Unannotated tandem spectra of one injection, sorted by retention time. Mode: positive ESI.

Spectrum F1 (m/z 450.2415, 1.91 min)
strong (>30%): 125.015 139.108 195.052 205.047 222.064 450.242
medium (5-30%): 131.087 141.072 177.043 204.060

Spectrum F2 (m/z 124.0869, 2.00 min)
strong (>30%): 42.032 83.059
medium (5-30%): 111.842
weak (<5%): 83.097

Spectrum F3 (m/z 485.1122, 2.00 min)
strong (>30%): 485.109
medium (5-30%): 122.949 139.042 152.953 202.958 217.104 290.909 369.458 386.974 389.845

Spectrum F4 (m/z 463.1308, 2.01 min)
strong (>30%): 207.035 223.069 281.048 447.226
medium (5-30%): 45.017 190.996 266.990 319.239 344.739 409.750

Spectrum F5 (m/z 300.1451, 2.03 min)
strong (>30%): 93.061 106.065
medium (5-30%): 90.963 91.965
weak (<5%): 67.067 221.164

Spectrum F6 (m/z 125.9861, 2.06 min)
strong (>30%): 46.670 72.767 76.805 79.077 94.629 97.528 117.072

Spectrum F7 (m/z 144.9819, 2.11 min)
strong (>30%): 62.929
medium (5-30%): 65.999 66.022 76.065

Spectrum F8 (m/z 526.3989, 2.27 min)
strong (>30%): 45.036 104.110 105.107 133.082 239.138 315.283
medium (5-30%): 184.076 185.078 342.206 477.485

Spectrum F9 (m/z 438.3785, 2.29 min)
strong (>30%): 43.056 89.058 98.106 372.346 388.679 416.487 421.359
medium (5-30%): 103.009 343.137 361.256

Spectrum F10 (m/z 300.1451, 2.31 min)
strong (>30%): 106.064
medium (5-30%): 87.059 181.158 300.145
weak (<5%): 177.027 189.933 216.816 262.966

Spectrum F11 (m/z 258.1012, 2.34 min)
strong (>30%): 92.047 93.057 150.075
medium (5-30%): 82.868 106.063 109.079 168.058 196.084 218.015 247.010

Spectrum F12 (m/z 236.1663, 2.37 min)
strong (>30%): 136.087
medium (5-30%): 41.916 77.042 88.110 121.159 125.019 140.972

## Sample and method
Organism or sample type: Mus musculus
Preparation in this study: Plasma lipidomics by CSH column LC-QTOF (Agilent 6530B), positive mode, MS/MS of pooled samples.
Strain: NOD
Material: plasma
Health: diabetic
Method: CSH lipidomics, positive mode, MS/MS, Agilent 6530B QTOF
Study: Metabolomics Workbench ST000075 - GNPS - Combined Metabolomics and Lipidomics of Type 1 Diabetes (QTOF)
